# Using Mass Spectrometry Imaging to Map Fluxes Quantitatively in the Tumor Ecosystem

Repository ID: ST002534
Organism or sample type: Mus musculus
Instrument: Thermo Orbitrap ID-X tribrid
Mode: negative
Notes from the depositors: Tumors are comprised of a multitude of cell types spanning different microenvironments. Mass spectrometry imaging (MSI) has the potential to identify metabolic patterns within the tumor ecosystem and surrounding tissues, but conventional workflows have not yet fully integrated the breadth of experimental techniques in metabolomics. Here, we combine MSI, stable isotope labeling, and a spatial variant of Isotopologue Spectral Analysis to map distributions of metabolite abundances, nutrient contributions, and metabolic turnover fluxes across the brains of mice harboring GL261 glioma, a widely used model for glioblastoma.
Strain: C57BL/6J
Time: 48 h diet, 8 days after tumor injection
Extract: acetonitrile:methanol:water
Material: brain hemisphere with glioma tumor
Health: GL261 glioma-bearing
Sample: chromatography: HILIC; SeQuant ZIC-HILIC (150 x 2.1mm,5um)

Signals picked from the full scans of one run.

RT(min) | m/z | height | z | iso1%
8.58 | 147.030 | 3.5e3 | - | -
8.58 | 174.968 | 1.8e3 | - | -
8.58 | 191.031 | 1.6e3 | - | -
8.58 | 156.955 | 1.5e3 | - | -
8.61 | 366.984 | 5.1e3 | - | -
8.61 | 129.019 | 5.0e3 | - | -
8.61 | 604.065 | 4.0e3 | - | -
8.61 | 105.936 | 3.2e3 | - | -
8.61 | 637.826 | 2.0e3 | - | -
8.61 | 636.850 | 1.9e3 | - | -
8.61 | 625.857 | 1.8e3 | - | -
8.61 | 184.955 | 1.7e3 | - | -
8.64 | 175.025 | 5.2e3 | - | -
8.64 | 96.978 | 4.8e3 | - | -
8.64 | 564.834 | 1.8e3 | - | -
8.68 | 175.960 | 1.1e4 | - | -
8.68 | 194.906 | 1.0e4 | - | -
8.68 | 88.040 | 7.4e3 | - | -
8.68 | 90.028 | 2.9e3 | - | -
8.68 | 655.869 | 2.7e3 | - | -
8.68 | 118.918 | 2.7e3 | - | -
8.68 | 637.832 | 2.3e3 | - | -
8.68 | 156.940 | 2.0e3 | - | -
8.68 | 233.030 | 2.0e3 | - | -
8.68 | 714.823 | 1.7e3 | - | -
8.68 | 561.822 | 1.7e3 | - | -
8.68 | 394.838 | 1.5e3 | - | -
8.71 | 92.022 | 6.0e3 | - | -
8.71 | 173.495 | 5.8e3 | - | -
8.71 | 90.971 | 4.9e3 | - | -
8.71 | 101.061 | 1.8e3 | - | -
8.71 | 748.772 | 1.8e3 | - | -
8.71 | 235.046 | 1.7e3 | - | -
8.71 | 760.896 | 1.5e3 | - | -
8.71 | 740.799 | 1.4e3 | - | -
8.74 | 205.035 | 2.0e4 | - | -
8.74 | 133.014 | 1.5e4 | - | -
8.74 | 179.056 | 1.9e3 | - | -
8.74 | 527.890 | 1.9e3 | - | -
8.77 | 194.906 | 1.8e4 | - | -
8.77 | 117.019 | 1.2e4 | - | -
8.77 | 161.009 | 7.5e3 | - | -
8.77 | 99.926 | 6.6e3 | - | -
8.77 | 351.925 | 5.2e3 | - | -
8.77 | 200.953 | 3.1e3 | - | -
8.77 | 274.877 | 2.8e3 | - | -
8.77 | 159.894 | 2.6e3 | - | -
8.77 | 195.906 | 2.5e3 | - | -
8.77 | 196.895 | 2.5e3 | - | -
8.77 | 189.004 | 2.2e3 | - | -
8.77 | 115.040 | 2.1e3 | - | -
8.77 | 274.876 | 1.6e3 | - | -
8.77 | 648.817 | 1.5e3 | - | -
8.81 | 96.970 | 1.2e4 | - | -
8.81 | 350.911 | 8.8e3 | - | -
8.81 | 96.977 | 5.9e3 | - | -
8.81 | 168.991 | 5.1e3 | - | -
8.81 | 374.866 | 4.1e3 | - | -
8.81 | 105.936 | 3.1e3 | - | -
8.81 | 74.025 | 2.6e3 | - | -
8.81 | 525.019 | 2.3e3 | - | -
8.81 | 178.007 | 1.9e3 | - | -
8.81 | 77.970 | 1.7e3 | - | -
8.81 | 131.035 | 1.5e3 | - | -
8.81 | 158.893 | 1.4e3 | - | -
8.84 | 128.035 | 1.1e4 | - | -
8.84 | 514.954 | 9.3e3 | 1 | 13
8.84 | 251.041 | 7.2e3 | 1 | 9
8.84 | 94.979 | 4.8e3 | - | -
8.84 | 99.020 | 4.2e3 | - | -
8.84 | 572.813 | 4.1e3 | - | -
8.84 | 156.895 | 2.5e3 | - | -
8.84 | 164.895 | 2.5e3 | - | -
8.84 | 179.056 | 2.1e3 | - | -
8.84 | 690.917 | 1.6e3 | - | -
8.84 | 161.045 | 1.4e3 | - | -
8.87 | 548.869 | 1.4e4 | - | -
8.87 | 83.025 | 5.7e3 | - | -
8.87 | 352.925 | 4.9e3 | - | -
8.87 | 207.051 | 4.8e3 | - | -
8.87 | 162.893 | 4.3e3 | - | -
8.87 | 160.893 | 3.5e3 | - | -
8.87 | 116.072 | 2.5e3 | - | -
8.87 | 360.950 | 2.0e3 | - | -
8.87 | 560.839 | 1.8e3 | - | -
8.87 | 161.894 | 1.8e3 | - | -
8.90 | 726.790 | 4.1e3 | - | -
8.90 | 272.934 | 3.9e3 | - | -
8.90 | 123.902 | 3.8e3 | - | -
8.90 | 105.936 | 3.5e3 | - | -
8.90 | 212.913 | 3.1e3 | - | -
8.90 | 666.856 | 1.6e3 | - | -
8.93 | 95.980 | 8.7e3 | - | -
8.93 | 85.029 | 5.5e3 | - | -
8.93 | 121.029 | 2.9e3 | - | -
8.93 | 154.062 | 2.7e3 | - | -
8.93 | 93.009 | 2.4e3 | - | -
8.93 | 203.020 | 2.0e3 | - | -
8.93 | 813.992 | 1.9e3 | - | -
8.93 | 116.035 | 1.8e3 | - | -
8.93 | 149.047 | 1.4e3 | - | -
8.97 | 368.999 | 2.4e4 | 1 | 6
8.97 | 638.032 | 2.2e4 | 1 | 14
8.97 | 440.916 | 1.1e4 | - | -
8.97 | 176.961 | 1.0e4 | - | -
8.97 | 231.031 | 9.6e3 | 2 | 16
8.97 | 166.975 | 8.4e3 | - | -
8.97 | 134.047 | 6.5e3 | - | -
8.97 | 208.535 | 5.1e3 | - | -
8.97 | 183.996 | 4.0e3 | - | -
8.97 | 544.966 | 3.2e3 | - | -
8.97 | 318.512 | 2.4e3 | - | -
8.97 | 80.965 | 2.3e3 | - | -
8.97 | 382.100 | 1.9e3 | - | -
8.97 | 484.050 | 1.8e3 | - | -
8.97 | 129.056 | 1.8e3 | - | -
8.97 | 679.988 | 1.6e3 | - | -
9.00 | 237.025 | 9.9e3 | 1 | 8
9.00 | 92.022 | 7.4e3 | - | -
9.00 | 140.983 | 5.2e3 | - | -
9.00 | 75.009 | 3.6e3 | - | -
9.00 | 90.028 | 3.6e3 | - | -
9.00 | 74.025 | 3.3e3 | - | -
9.00 | 148.040 | 3.1e3 | - | -
9.00 | 87.003 | 2.7e3 | - | -
9.00 | 660.015 | 1.7e3 | - | -
9.00 | 324.919 | 1.6e3 | - | -
9.00 | 346.056 | 1.4e3 | - | -
9.03 | 126.905 | 1.2e4 | - | -
9.03 | 129.019 | 6.5e3 | - | -
9.03 | 320.978 | 5.6e3 | - | -
9.03 | 90.971 | 4.8e3 | - | -
9.03 | 102.056 | 4.6e3 | - | -
9.03 | 121.041 | 3.5e3 | - | -
9.03 | 92.025 | 3.3e3 | - | -
9.03 | 159.985 | 3.1e3 | - | -
9.03 | 99.020 | 3.1e3 | - | -
9.03 | 94.001 | 1.9e3 | - | -
9.03 | 267.036 | 1.4e3 | - | -
9.06 | 173.009 | 1.1e4 | - | -
9.06 | 157.949 | 6.2e3 | - | -
9.06 | 85.030 | 5.1e3 | - | -
9.06 | 75.962 | 4.4e3 | - | -
9.06 | 107.934 | 2.0e3 | - | -
9.09 | 117.929 | 5.0e3 | - | -
9.09 | 134.047 | 4.2e3 | - | -
9.09 | 195.906 | 4.0e3 | - | -
9.09 | 274.877 | 3.2e3 | - | -
9.09 | 163.025 | 3.0e3 | - | -
9.09 | 272.883 | 3.0e3 | - | -
9.09 | 91.040 | 2.8e3 | - | -
9.09 | 454.021 | 2.3e3 | - | -
9.09 | 351.311 | 2.2e3 | - | -
9.09 | 629.987 | 2.2e3 | - | -
9.09 | 179.056 | 2.0e3 | - | -
9.09 | 629.982 | 1.9e3 | - | -
9.09 | 476.003 | 1.8e3 | - | -
9.09 | 114.934 | 1.8e3 | - | -
9.09 | 305.875 | 1.3e3 | - | -
9.12 | 724.835 | 2.5e3 | - | -
9.12 | 77.970 | 2.3e3 | - | -
9.12 | 91.030 | 1.5e3 | - | -
9.16 | 334.834 | 1.4e3 | - | -
9.19 | 350.914 | 1.7e4 | - | -
9.19 | 521.986 | 4.7e3 | - | -
9.22 | 103.039 | 3.0e4 | - | -
9.22 | 176.961 | 1.1e4 | - | -
9.22 | 168.991 | 4.8e3 | - | -
9.22 | 274.877 | 4.6e3 | - | -
9.22 | 237.007 | 4.3e3 | - | -
9.22 | 91.040 | 2.8e3 | - | -
9.22 | 276.880 | 2.4e3 | - | -
9.22 | 244.871 | 2.3e3 | - | -
9.22 | 226.861 | 2.1e3 | - | -
9.22 | 334.849 | 1.7e3 | - | -
9.22 | 612.760 | 1.5e3 | - | -
9.22 | 314.890 | 1.3e3 | - | -
9.25 | 338.989 | 1.7e4 | 1 | 7
9.25 | 256.872 | 4.2e3 | - | -
9.25 | 514.954 | 2.7e3 | - | -
9.25 | 272.888 | 2.3e3 | - | -
9.25 | 388.877 | 1.6e3 | - | -
9.28 | 548.868 | 1.7e4 | - | -
9.28 | 350.913 | 1.4e4 | - | -
9.28 | 95.980 | 8.2e3 | - | -
9.28 | 275.882 | 6.1e3 | - | -
9.28 | 212.913 | 3.6e3 | - | -
9.28 | 75.009 | 3.2e3 | - | -
9.28 | 121.029 | 2.8e3 | - | -
9.28 | 326.845 | 2.4e3 | 2 | 51
9.28 | 124.040 | 2.1e3 | - | -
9.28 | 594.793 | 2.0e3 | - | -
9.28 | 560.838 | 1.9e3 | - | -
9.28 | 434.833 | 1.9e3 | - | -
9.28 | 654.885 | 1.5e3 | - | -
9.32 | 76.969 | 7.6e3 | - | -
9.32 | 83.025 | 7.3e3 | - | -
9.32 | 100.986 | 6.3e3 | - | -
9.32 | 173.494 | 5.0e3 | - | -
9.32 | 144.975 | 3.6e3 | - | -
9.32 | 105.044 | 1.7e3 | - | -
9.32 | 116.959 | 1.6e3 | - | -
9.32 | 666.858 | 1.6e3 | - | -
9.32 | 114.056 | 1.5e3 | - | -
9.32 | 567.882 | 1.5e3 | - | -
9.35 | 88.040 | 7.4e3 | - | -
9.35 | 117.929 | 7.1e3 | - | -
9.35 | 195.906 | 6.2e3 | - | -
9.35 | 154.947 | 4.3e3 | - | -
9.35 | 172.958 | 3.1e3 | - | -
9.35 | 272.883 | 2.9e3 | - | -
9.35 | 118.927 | 2.1e3 | - | -
9.35 | 196.895 | 1.7e3 | - | -
9.38 | 99.020 | 3.5e3 | - | -
9.38 | 115.040 | 2.0e3 | - | -
9.38 | 125.899 | 1.8e3 | - | -
9.38 | 218.921 | 1.4e3 | - | -
9.38 | 592.831 | 1.3e3 | - | -
9.38 | 159.030 | 1.3e3 | - | -
9.41 | 123.902 | 5.5e3 | - | -
9.41 | 570.848 | 4.1e3 | - | -
9.41 | 105.936 | 3.7e3 | - | -
9.41 | 200.953 | 3.5e3 | - | -
9.41 | 93.009 | 2.6e3 | - | -
9.41 | 179.056 | 2.3e3 | - | -
9.41 | 142.051 | 2.2e3 | - | -
9.41 | 461.867 | 2.1e3 | - | -
9.41 | 101.061 | 1.8e3 | - | -
9.44 | 230.914 | 4.0e3 | - | -
9.44 | 174.987 | 2.0e3 | - | -
9.44 | 450.876 | 1.5e3 | - | -
9.44 | 412.848 | 1.5e3 | - | -
9.44 | 96.985 | 1.5e3 | - | -
9.48 | 96.970 | 7.8e3 | - | -
9.48 | 144.975 | 3.2e3 | - | -
9.48 | 129.019 | 1.8e3 | - | -
9.51 | 174.988 | 8.5e3 | - | -
9.51 | 92.022 | 7.2e3 | 1 | 12
9.51 | 91.040 | 3.2e3 | - | -
9.51 | 648.825 | 1.5e3 | - | -
9.54 | 174.041 | 1.7e3 | - | -
9.57 | 111.009 | 3.0e3 | - | -
9.57 | 171.139 | 1.8e3 | - | -
9.57 | 142.051 | 1.7e3 | - | -
9.57 | 129.056 | 1.5e3 | - | -
9.61 | 93.001 | 3.1e4 | - | -
9.61 | 87.009 | 5.9e3 | - | -
9.61 | 102.056 | 4.2e3 | - | -
9.61 | 666.858 | 2.5e3 | - | -
9.61 | 192.023 | 2.5e3 | - | -
9.61 | 173.009 | 2.5e3 | - | -
9.61 | 113.036 | 1.7e3 | - | -
9.64 | 176.961 | 9.7e3 | - | -
9.64 | 138.935 | 7.0e3 | - | -
9.64 | 96.960 | 6.5e3 | - | -
9.64 | 158.950 | 6.3e3 | - | -
9.64 | 157.949 | 6.0e3 | - | -
9.64 | 550.831 | 5.9e3 | - | -
9.64 | 570.849 | 5.4e3 | - | -
9.64 | 134.047 | 4.7e3 | - | -
9.64 | 549.847 | 4.4e3 | - | -
9.64 | 726.796 | 4.1e3 | - | -
9.64 | 121.041 | 3.7e3 | - | -
9.64 | 130.087 | 3.5e3 | - | -
9.64 | 144.975 | 3.5e3 | - | -
9.64 | 75.009 | 3.2e3 | - | -
9.64 | 560.840 | 2.7e3 | - | -
9.64 | 77.970 | 2.6e3 | - | -
9.64 | 116.072 | 2.2e3 | - | -
9.64 | 125.900 | 2.0e3 | - | -
9.64 | 135.045 | 2.0e3 | - | -
9.64 | 358.906 | 1.9e3 | - | -
9.64 | 162.982 | 1.7e3 | - | -
9.64 | 564.842 | 1.6e3 | - | -
9.64 | 610.796 | 1.6e3 | - | -
9.64 | 170.997 | 1.6e3 | - | -
9.67 | 126.905 | 1.4e4 | - | -
9.67 | 157.123 | 5.5e3 | - | -
9.67 | 112.937 | 5.4e3 | - | -
9.67 | 98.025 | 5.0e3 | - | -
9.67 | 93.019 | 4.6e3 | - | -
9.67 | 74.025 | 3.4e3 | - | -
9.67 | 89.023 | 3.2e3 | - | -
9.67 | 702.850 | 2.4e3 | - | -
9.67 | 74.991 | 2.0e3 | - | -
9.67 | 317.861 | 1.8e3 | - | -
9.67 | 105.044 | 1.7e3 | - | -
9.67 | 130.051 | 1.6e3 | - | -
9.71 | 118.918 | 2.7e3 | - | -
9.71 | 390.878 | 1.7e3 | - | -
9.74 | 350.914 | 1.8e4 | - | -
9.74 | 112.937 | 1.5e4 | - | -
9.74 | 176.961 | 1.0e4 | - | -
9.74 | 480.032 | 6.7e3 | - | -
9.74 | 572.812 | 6.6e3 | - | -
9.74 | 286.057 | 6.1e3 | - | -
9.74 | 173.496 | 5.1e3 | - | -
9.74 | 112.050 | 2.6e3 | - | -
9.74 | 124.040 | 2.2e3 | - | -
9.74 | 632.780 | 1.7e3 | - | -
9.77 | 93.001 | 3.1e4 | - | -
9.77 | 304.067 | 4.3e3 | - | -
9.77 | 233.031 | 1.9e3 | - | -
9.77 | 142.051 | 1.5e3 | - | -
9.77 | 564.835 | 1.5e3 | - | -
9.77 | 471.854 | 1.4e3 | - | -
9.80 | 96.960 | 5.7e3 | - | -
9.80 | 92.025 | 4.0e3 | - | -
9.80 | 99.020 | 3.9e3 | - | -
9.80 | 77.970 | 2.1e3 | - | -
9.84 | 302.052 | 2.7e4 | 1 | 10
9.84 | 128.035 | 1.4e4 | - | -
9.84 | 92.022 | 7.4e3 | - | -
9.84 | 100.986 | 5.4e3 | - | -
9.84 | 240.052 | 4.8e3 | - | -
9.84 | 75.962 | 4.6e3 | - | -
9.84 | 90.971 | 4.5e3 | - | -
9.84 | 159.527 | 3.6e3 | - | -
9.84 | 74.991 | 2.1e3 | - | -
9.84 | 101.061 | 1.6e3 | - | -
9.84 | 88.004 | 1.3e3 | - | -
9.87 | 110.025 | 3.2e3 | - | -
9.87 | 327.840 | 2.1e3 | - | -
9.87 | 82.030 | 2.1e3 | - | -
9.87 | 143.108 | 1.6e3 | - | -
9.87 | 659.811 | 1.4e3 | - | -
9.90 | 94.980 | 3.1e4 | - | -
9.90 | 91.021 | 2.8e4 | - | -
9.90 | 116.927 | 4.8e3 | - | -
9.90 | 724.833 | 3.9e3 | - | -
9.90 | 107.934 | 2.8e3 | - | -
9.90 | 129.019 | 1.8e3 | - | -
9.93 | 176.961 | 9.7e3 | - | -
9.93 | 95.980 | 8.5e3 | - | -
9.93 | 173.494 | 5.5e3 | - | -
9.93 | 98.025 | 4.5e3 | - | -
9.93 | 148.040 | 2.8e3 | - | -
9.93 | 74.025 | 2.8e3 | - | -
9.93 | 117.019 | 2.4e3 | - | -
9.97 | 117.929 | 6.7e3 | - | -
9.97 | 195.906 | 6.3e3 | - | -
9.97 | 158.950 | 5.2e3 | - | -
9.97 | 172.958 | 5.0e3 | - | -
9.97 | 272.883 | 4.4e3 | - | -
9.97 | 75.009 | 3.8e3 | - | -
9.97 | 114.934 | 3.1e3 | - | -
9.97 | 154.947 | 2.9e3 | - | -
9.97 | 111.009 | 2.2e3 | - | -
9.97 | 192.911 | 2.1e3 | - | -
9.97 | 116.072 | 1.8e3 | - | -
9.97 | 118.927 | 1.8e3 | - | -
9.97 | 160.949 | 1.6e3 | - | -
9.97 | 351.311 | 1.4e3 | - | -
10.00 | 93.000 | 5.6e3 | - | -
10.00 | 196.976 | 3.4e3 | - | -
10.00 | 80.965 | 2.8e3 | - | -
10.03 | 549.850 | 5.8e3 | - | -
10.03 | 434.834 | 2.7e3 | - | -
10.03 | 234.918 | 2.4e3 | - | -
10.03 | 179.056 | 2.3e3 | - | -
10.03 | 571.828 | 1.9e3 | - | -
10.03 | 114.056 | 1.7e3 | - | -
10.06 | 196.976 | 6.3e3 | - | -
10.06 | 100.986 | 6.2e3 | - | -
10.06 | 726.796 | 3.9e3 | - | -
10.06 | 567.884 | 2.1e3 | - | -
10.06 | 77.970 | 2.1e3 | - | -
10.06 | 152.986 | 1.5e3 | - | -
10.10 | 234.920 | 9.1e3 | - | -
10.10 | 117.019 | 2.2e3 | - | -
10.13 | 157.123 | 5.1e3 | - | -
10.13 | 144.975 | 3.5e3 | - | -
10.13 | 102.056 | 3.5e3 | - | -
10.13 | 87.003 | 2.7e3 | - | -
10.13 | 746.815 | 2.2e3 | - | -
10.13 | 560.839 | 2.2e3 | - | -
10.13 | 118.918 | 2.1e3 | - | -
10.13 | 87.045 | 2.0e3 | - | -
10.13 | 142.051 | 1.9e3 | - | -
10.13 | 482.846 | 1.9e3 | - | -
10.16 | 133.014 | 7.0e3 | - | -
10.16 | 124.040 | 2.0e3 | - | -
10.16 | 170.997 | 1.9e3 | - | -
10.16 | 100.040 | 1.4e3 | - | -
10.19 | 115.040 | 2.0e3 | - | -
10.19 | 77.970 | 1.8e3 | - | -
10.19 | 610.797 | 1.8e3 | 1 | 47
10.19 | 149.009 | 1.5e3 | - | -
10.19 | 239.140 | 1.4e3 | - | -
10.19 | 190.983 | 1.3e3 | - | -
10.23 | 96.977 | 5.8e3 | - | -
10.23 | 105.936 | 5.8e3 | - | -
10.23 | 75.962 | 5.0e3 | - | -
10.23 | 134.047 | 4.9e3 | - | -
10.23 | 74.025 | 3.1e3 | - | -
10.23 | 118.999 | 2.8e3 | - | -
10.23 | 748.777 | 2.0e3 | - | -
10.26 | 96.970 | 5.7e3 | - | -
10.26 | 98.025 | 5.1e3 | - | -
10.26 | 85.030 | 4.6e3 | - | -
